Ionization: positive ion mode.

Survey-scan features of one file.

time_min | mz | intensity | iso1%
0.04 | 196.168 | 9.5e4 | -
0.27 | 203.223 | 2.8e5 | -
0.27 | 129.136 | 7.7e4 | 8
0.31 | 110.006 | 4.2e5 | -
0.31 | 223.987 | 1.3e5 | -
0.31 | 241.999 | 9.4e4 | 25
0.31 | 128.017 | 8.9e4 | -
0.32 | 130.085 | 3.5e5 | 5
0.32 | 147.111 | 7.5e4 | -
0.33 | 223.023 | 2.6e5 | -
0.33 | 207.050 | 2.3e5 | -
0.33 | 359.001 | 1.4e5 | -
0.33 | 191.075 | 1.2e5 | -
0.33 | 343.025 | 1.1e5 | 7
0.33 | 122.924 | 1.8e5 | -
0.33 | 258.896 | 1.5e5 | -
0.33 | 206.886 | 1.2e5 | -
0.33 | 478.836 | 1.2e5 | 5
0.33 | 410.849 | 9.7e4 | -
0.33 | 190.911 | 9.3e4 | -
0.33 | 494.812 | 9.2e4 | -
0.33 | 242.923 | 6.8e4 | -
0.33 | 394.873 | 6.7e4 | -
0.33 | 462.862 | 6.7e4 | -
0.34 | 251.029 | 1.9e5 | -
0.34 | 235.056 | 1.6e5 | -
0.34 | 201.931 | 7.0e4 | -
0.35 | 296.066 | 4.8e5 | -
0.35 | 222.028 | 1.7e5 | -
0.35 | 280.092 | 8.4e4 | -
0.35 | 104.106 | 1.3e6 | 4
0.35 | 175.119 | 1.1e6 | 6
0.35 | 203.051 | 1.3e5 | 6
0.35 | 206.054 | 8.9e4 | -
0.36 | 184.072 | 2.2e6 | 4
0.36 | 258.110 | 1.2e6 | 6
0.36 | 291.129 | 8.3e4 | -
0.36 | 162.111 | 1.3e6 | 6
0.36 | 130.048 | 2.9e5 | 5
0.36 | 148.058 | 8.0e4 | 6
0.37 | 118.085 | 4.1e5 | 4
0.37 | 98.983 | 2.8e5 | -
0.37 | 365.106 | 6.8e4 | -
0.38 | 132.076 | 1.8e6 | 4
0.38 | 203.147 | 3.4e5 | 8
0.38 | 287.242 | 3.3e5 | 13
0.38 | 90.053 | 1.0e5 | 3
0.38 | 465.052 | 9.6e4 | 12
0.38 | 146.115 | 6.7e4 | -
0.38 | 449.077 | 6.7e4 | 13
0.38 | 427.096 | 2.6e5 | 12
0.38 | 134.116 | 2.5e5 | 6
0.38 | 116.069 | 1.4e5 | 5
0.39 | 144.099 | 2.8e5 | 6
0.40 | 160.131 | 1.3e5 | 7
0.42 | 204.123 | 5.1e5 | 7
0.44 | 177.957 | 1.3e5 | -
0.51 | 125.983 | 8.4e4 | -
0.52 | 84.958 | 1.2e6 | -
0.52 | 298.043 | 1.2e5 | -
0.52 | 279.093 | 7.2e4 | -
0.54 | 113.036 | 1.7e5 | -
0.55 | 219.020 | 1.9e5 | 5
0.56 | 169.037 | 3.1e5 | -
0.56 | 174.992 | 1.6e5 | 3
0.56 | 204.126 | 9.4e5 | 7
0.58 | 123.056 | 1.3e6 | 5
0.58 | 133.033 | 2.4e5 | -
0.58 | 150.059 | 8.6e4 | 5
0.60 | 137.049 | 4.1e6 | -
0.60 | 138.050 | 4.7e5 | -
0.60 | 159.027 | 2.1e5 | 5
0.60 | 220.999 | 1.7e5 | 7
0.60 | 119.037 | 1.5e5 | -
0.60 | 137.320 | 1.2e5 | -
0.68 | 153.041 | 1.3e6 | 4
0.68 | 348.072 | 1.5e5 | 10
0.68 | 136.014 | 7.0e4 | -
0.72 | 248.149 | 9.1e4 | 11
0.75 | 202.182 | 1.9e5 | 10
0.82 | 152.058 | 7.4e4 | -
0.83 | 329.031 | 1.3e5 | 10
0.84 | 267.059 | 3.0e5 | 8
0.86 | 136.077 | 6.7e5 | 6
0.86 | 182.084 | 3.7e5 | 8
0.86 | 119.051 | 2.6e5 | 7
0.86 | 147.045 | 1.8e5 | 7
0.86 | 165.056 | 4.5e5 | 7
0.86 | 123.044 | 2.7e5 | 5
0.86 | 91.055 | 6.9e4 | 7
0.86 | 95.049 | 6.5e4 | 6
1.00 | 132.103 | 9.8e4 | 7
1.00 | 216.056 | 8.1e4 | 9
1.02 | 214.917 | 1.2e6 | -
1.02 | 84.958 | 1.2e6 | -
1.02 | 344.877 | 2.2e5 | -
1.02 | 298.042 | 1.2e5 | -
1.02 | 279.094 | 8.1e4 | -
1.02 | 213.984 | 6.5e4 | -
1.05 | 307.084 | 1.3e5 | 24
1.25 | 268.107 | 2.8e5 | -
1.25 | 136.062 | 1.0e5 | 6
1.46 | 152.058 | 2.5e5 | 6
1.47 | 291.073 | 4.8e5 | -
1.48 | 137.048 | 1.5e6 | 4
1.48 | 559.151 | 5.5e5 | 17
1.48 | 307.045 | 1.2e5 | 10
1.52 | 214.918 | 1.2e6 | -
1.52 | 84.958 | 1.2e6 | 1
1.52 | 344.877 | 2.3e5 | -
1.52 | 298.042 | 1.2e5 | 16
1.52 | 232.928 | 1.2e5 | -
1.52 | 599.084 | 7.6e4 | -
1.67 | 173.080 | 1.0e5 | -
1.69 | 214.091 | 8.0e4 | -
1.82 | 125.987 | 1.7e5 | -
1.90 | 120.084 | 3.3e6 | 12
1.90 | 103.055 | 8.0e5 | 6
1.90 | 166.088 | 6.2e5 | 8
1.90 | 118.066 | 9.8e4 | -
1.90 | 95.049 | 9.5e4 | 6
1.90 | 120.336 | 7.7e4 | -
1.93 | 320.096 | 2.6e5 | 9
1.97 | 488.235 | 9.7e4 | 17
2.02 | 214.917 | 1.2e6 | -
2.02 | 84.959 | 1.1e6 | -
2.02 | 232.928 | 1.1e5 | -
2.02 | 298.042 | 1.0e5 | -
2.02 | 279.092 | 6.5e4 | -
2.03 | 125.987 | 2.2e5 | 3
2.10 | 172.073 | 7.5e5 | 5
2.10 | 128.047 | 1.9e5 | -
2.11 | 217.107 | 7.5e5 | 7
2.13 | 230.141 | 1.4e5 | 13
2.13 | 384.116 | 1.2e5 | 13
2.18 | 267.169 | 1.6e5 | 14
2.21 | 315.149 | 1.0e5 | -
2.22 | 232.154 | 1.9e5 | 12
2.22 | 297.169 | 8.3e4 | 31
2.22 | 417.246 | 7.0e4 | 18
2.23 | 365.213 | 2.7e5 | 31
2.30 | 261.130 | 2.4e5 | 8
2.33 | 188.073 | 2.5e6 | 12
2.33 | 146.061 | 4.7e5 | 8
2.33 | 118.066 | 2.8e5 | 6
2.33 | 144.081 | 2.7e5 | 8
2.33 | 205.097 | 1.0e5 | 10
2.33 | 170.060 | 9.3e4 | 10
2.44 | 305.158 | 1.3e5 | 11
2.52 | 214.917 | 1.3e6 | -
2.52 | 84.958 | 1.1e6 | -
2.52 | 344.876 | 2.3e5 | -
2.52 | 298.042 | 7.8e4 | -
2.52 | 279.093 | 6.9e4 | -
2.53 | 510.585 | 4.6e5 | 77
2.56 | 349.184 | 1.0e5 | 12
2.60 | 709.937 | 1.6e5 | -
2.60 | 710.078 | 1.5e5 | -
2.60 | 710.220 | 1.2e5 | -
2.60 | 709.795 | 1.2e5 | 6
2.60 | 827.922 | 7.9e4 | 121
2.60 | 828.425 | 7.1e4 | -
2.60 | 710.362 | 6.9e4 | -
2.61 | 828.085 | 1.0e5 | -
2.61 | 652.804 | 9.6e4 | 57
2.61 | 316.212 | 2.8e5 | 13
2.69 | 543.616 | 1.3e5 | 79
2.70 | 758.977 | 7.2e4 | 5
2.77 | 397.227 | 1.1e5 | 43
2.84 | 235.181 | 1.3e5 | 12
2.87 | 393.204 | 2.9e5 | 35
2.87 | 393.456 | 2.6e5 | -
2.87 | 523.933 | 1.3e5 | 88
2.88 | 520.803 | 9.1e4 | 50
2.98 | 459.228 | 8.4e4 | 52
2.99 | 459.482 | 9.2e4 | -
3.02 | 214.918 | 1.2e6 | -
3.02 | 84.958 | 1.1e6 | -
3.02 | 186.922 | 2.2e5 | -
3.02 | 344.877 | 2.2e5 | -
3.02 | 232.927 | 1.0e5 | -
3.02 | 298.042 | 6.7e4 | -
3.02 | 279.094 | 6.5e4 | 13
3.12 | 470.761 | 1.1e5 | 50
3.15 | 239.088 | 7.2e4 | 10
3.17 | 182.191 | 3.1e5 | 11
3.40 | 425.190 | 1.3e6 | 15
3.40 | 447.171 | 1.8e5 | 15
3.52 | 214.918 | 1.1e6 | -
3.52 | 84.959 | 1.1e6 | -
3.52 | 344.877 | 2.1e5 | -
3.52 | 232.928 | 9.7e4 | -
3.54 | 218.212 | 1.3e5 | 8
3.54 | 171.150 | 7.9e4 | 9
3.62 | 233.077 | 1.8e5 | 9
3.86 | 734.471 | 1.8e6 | 36
3.86 | 576.375 | 3.9e5 | 23
3.86 | 756.450 | 3.5e5 | 30
3.86 | 734.744 | 7.1e4 | 11
3.95 | 415.169 | 1.5e5 | 20
4.01 | 214.917 | 1.1e6 | -
4.01 | 84.958 | 1.1e6 | -
4.01 | 232.928 | 9.0e4 | -
4.03 | 551.143 | 8.4e4 | -
4.03 | 684.424 | 6.7e4 | -
4.03 | 559.948 | 1.1e5 | -
4.03 | 560.945 | 7.8e4 | -
4.03 | 559.745 | 7.6e4 | -
4.03 | 694.191 | 7.4e4 | -
4.03 | 560.150 | 7.3e4 | -
4.03 | 558.960 | 6.6e4 | -
4.04 | 568.755 | 1.4e5 | -
4.04 | 568.552 | 1.1e5 | -
4.04 | 567.763 | 1.0e5 | -
4.04 | 569.747 | 9.8e4 | -
4.04 | 568.955 | 9.4e4 | -
4.04 | 705.196 | 8.1e4 | -
4.04 | 706.433 | 7.8e4 | -
4.04 | 569.546 | 7.2e4 | -
4.04 | 569.949 | 6.8e4 | -
4.04 | 567.965 | 6.4e4 | -
4.05 | 577.559 | 1.7e5 | -
4.05 | 578.553 | 1.3e5 | -
4.05 | 577.362 | 1.3e5 | -
4.05 | 576.567 | 1.1e5 | -
4.05 | 578.350 | 9.2e4 | -
4.05 | 717.438 | 8.9e4 | -
4.05 | 578.752 | 8.2e4 | -
4.05 | 716.203 | 8.0e4 | -
4.05 | 576.771 | 7.6e4 | -
4.05 | 576.369 | 7.4e4 | -
4.05 | 586.762 | 7.0e4 | -
4.05 | 717.189 | 6.9e4 | 99
4.05 | 586.365 | 2.2e5 | -
4.05 | 586.167 | 1.5e5 | -
4.05 | 585.375 | 1.5e5 | -
4.05 | 587.357 | 1.5e5 | -
4.05 | 586.565 | 1.4e5 | -
4.05 | 595.368 | 1.3e5 | -
4.05 | 577.760 | 1.2e5 | -
4.05 | 728.446 | 1.1e5 | -
4.05 | 587.159 | 1.1e5 | -
4.05 | 585.573 | 1.1e5 | -
4.05 | 727.207 | 1.1e5 | -
4.05 | 585.175 | 9.0e4 | -
4.05 | 728.699 | 7.8e4 | -
4.06 | 594.380 | 1.3e5 | -
4.06 | 739.454 | 1.1e5 | -
4.06 | 738.217 | 9.8e4 | 53
4.06 | 739.203 | 7.3e4 | 116
4.06 | 594.579 | 6.5e4 | -
4.06 | 595.169 | 2.7e5 | -
4.06 | 594.969 | 1.8e5 | -
4.06 | 594.180 | 1.7e5 | -
4.06 | 603.184 | 1.3e5 | -
4.06 | 604.378 | 1.1e5 | -
4.06 | 593.981 | 1.0e5 | -
4.06 | 595.568 | 9.2e4 | -
4.06 | 597.147 | 9.1e4 | -
4.06 | 740.696 | 6.6e4 | -
4.06 | 596.566 | 6.6e4 | -
4.07 | 603.977 | 2.6e5 | -
4.07 | 603.776 | 2.0e5 | -
4.07 | 602.981 | 1.8e5 | -
4.07 | 604.177 | 1.8e5 | -
4.07 | 604.771 | 1.3e5 | -
4.07 | 605.172 | 1.2e5 | -
4.07 | 750.457 | 1.2e5 | -
4.07 | 602.781 | 1.0e5 | -
4.07 | 749.224 | 9.8e4 | 47
4.07 | 750.209 | 8.2e4 | 105
4.07 | 749.472 | 7.8e4 | -
4.07 | 600.572 | 6.6e4 | -
4.07 | 612.780 | 2.6e5 | -
4.07 | 611.791 | 1.9e5 | -
4.07 | 604.973 | 1.9e5 | -
4.07 | 612.981 | 1.9e5 | -
4.07 | 612.580 | 1.8e5 | -
4.07 | 611.989 | 1.5e5 | -
4.07 | 613.976 | 1.3e5 | -
4.07 | 613.572 | 1.3e5 | -
4.07 | 760.227 | 1.1e5 | 46
4.07 | 611.585 | 1.1e5 | -
4.07 | 761.467 | 1.1e5 | 47
4.07 | 613.184 | 1.0e5 | -
4.07 | 761.217 | 8.0e4 | 113
4.07 | 762.705 | 7.0e4 | -
4.07 | 751.701 | 6.9e4 | -
4.07 | 612.190 | 6.4e4 | -
4.07 | 609.371 | 6.4e4 | -
4.08 | 613.774 | 1.8e5 | -
4.08 | 772.472 | 1.1e5 | 48
4.08 | 620.995 | 7.3e4 | -
4.08 | 772.216 | 6.8e4 | 125
4.08 | 622.979 | 6.5e4 | -
4.08 | 621.586 | 2.7e5 | -
4.08 | 621.384 | 2.0e5 | -
4.08 | 620.596 | 2.0e5 | -
4.08 | 621.787 | 1.9e5 | -
4.08 | 630.589 | 1.8e5 | -
4.08 | 622.578 | 1.8e5 | -
4.08 | 620.795 | 1.5e5 | -
4.08 | 620.392 | 1.3e5 | -
4.08 | 622.783 | 1.2e5 | -
4.08 | 622.378 | 1.1e5 | -
4.08 | 621.987 | 1.0e5 | -
4.08 | 771.232 | 1.0e5 | 47
4.08 | 623.563 | 7.3e4 | -
4.08 | 773.715 | 7.0e4 | -
4.08 | 783.225 | 6.7e4 | 138
4.08 | 614.757 | 6.6e4 | -
4.08 | 618.176 | 6.4e4 | -
4.09 | 630.393 | 2.7e5 | 55
4.09 | 629.397 | 2.1e5 | -
4.09 | 630.189 | 1.8e5 | -
4.09 | 629.603 | 1.6e5 | -
4.09 | 631.380 | 1.5e5 | -
4.09 | 631.186 | 1.3e5 | -
4.09 | 631.586 | 1.3e5 | -
4.09 | 640.389 | 1.2e5 | -
4.09 | 783.479 | 1.1e5 | 48
4.09 | 630.794 | 1.1e5 | -
4.09 | 782.238 | 1.0e5 | 52
4.09 | 529.159 | 8.9e4 | -
4.09 | 528.162 | 8.0e4 | 85
4.09 | 528.330 | 7.9e4 | 63
4.09 | 629.800 | 7.8e4 | -
4.09 | 632.368 | 6.9e4 | -
4.09 | 784.714 | 6.8e4 | -
4.09 | 639.199 | 2.6e5 | -
4.09 | 638.206 | 2.0e5 | -
4.09 | 639.395 | 1.9e5 | -
4.09 | 638.993 | 1.8e5 | -
4.09 | 638.403 | 1.5e5 | -
4.09 | 639.987 | 1.4e5 | -
4.09 | 535.668 | 1.3e5 | -
4.09 | 638.000 | 9.7e4 | -
4.09 | 793.496 | 9.6e4 | -
4.09 | 638.608 | 8.5e4 | -
4.09 | 536.324 | 8.5e4 | 121
4.09 | 794.739 | 7.9e4 | -
4.09 | 641.186 | 7.4e4 | -
4.09 | 635.789 | 6.6e4 | -
4.10 | 648.003 | 2.6e5 | -
4.10 | 640.192 | 1.8e5 | -
4.10 | 648.993 | 1.7e5 | -
4.10 | 648.201 | 1.7e5 | -
4.10 | 647.805 | 1.6e5 | -
4.10 | 647.211 | 1.4e5 | -
4.10 | 543.837 | 1.3e5 | 64
4.10 | 649.194 | 1.3e5 | -
4.10 | 648.399 | 1.1e5 | 57
4.10 | 805.493 | 1.1e5 | 49
4.10 | 540.168 | 1.0e5 | -
4.10 | 804.253 | 9.0e4 | 58
4.10 | 535.499 | 8.5e4 | -
4.10 | 641.373 | 7.5e4 | 54
4.10 | 541.167 | 7.5e4 | -
4.10 | 805.241 | 7.4e4 | 100
4.10 | 532.831 | 6.7e4 | 58
4.10 | 640.974 | 6.5e4 | 59
4.10 | 656.016 | 1.4e5 | -
4.10 | 543.007 | 1.3e5 | -
4.10 | 543.664 | 1.3e5 | 64
4.10 | 550.173 | 1.2e5 | 87
4.10 | 544.665 | 9.9e4 | -
4.10 | 646.805 | 9.9e4 | -
4.10 | 544.008 | 9.6e4 | -
4.10 | 542.843 | 9.1e4 | 130
4.10 | 656.216 | 9.0e4 | -
4.10 | 649.979 | 8.5e4 | 57
4.10 | 647.409 | 7.7e4 | -
4.10 | 816.497 | 7.6e4 | 53
4.10 | 540.995 | 6.5e4 | -
4.11 | 551.171 | 1.8e5 | -
4.11 | 550.345 | 1.7e5 | -
4.11 | 657.005 | 1.6e5 | -
4.11 | 657.801 | 1.6e5 | -
4.11 | 655.819 | 1.6e5 | -
4.11 | 656.606 | 1.4e5 | -
4.11 | 664.823 | 1.4e5 | -
4.11 | 658.000 | 1.2e5 | -
4.11 | 550.518 | 1.2e5 | -
4.11 | 666.016 | 9.3e4 | -
4.11 | 549.527 | 9.2e4 | 52
4.11 | 547.507 | 9.0e4 | -
4.11 | 557.028 | 9.0e4 | -
4.11 | 655.617 | 8.6e4 | -
4.11 | 551.998 | 8.5e4 | -
4.11 | 549.682 | 8.4e4 | -
4.11 | 815.259 | 8.3e4 | 54
4.11 | 815.509 | 7.0e4 | -
4.12 | 656.804 | 2.1e5 | -
4.12 | 665.613 | 2.0e5 | -
4.12 | 665.811 | 1.7e5 | -
4.12 | 664.620 | 1.5e5 | -
4.12 | 558.679 | 1.5e5 | -
4.12 | 558.506 | 1.5e5 | 45
4.12 | 666.607 | 1.4e5 | -
4.12 | 665.411 | 1.3e5 | -
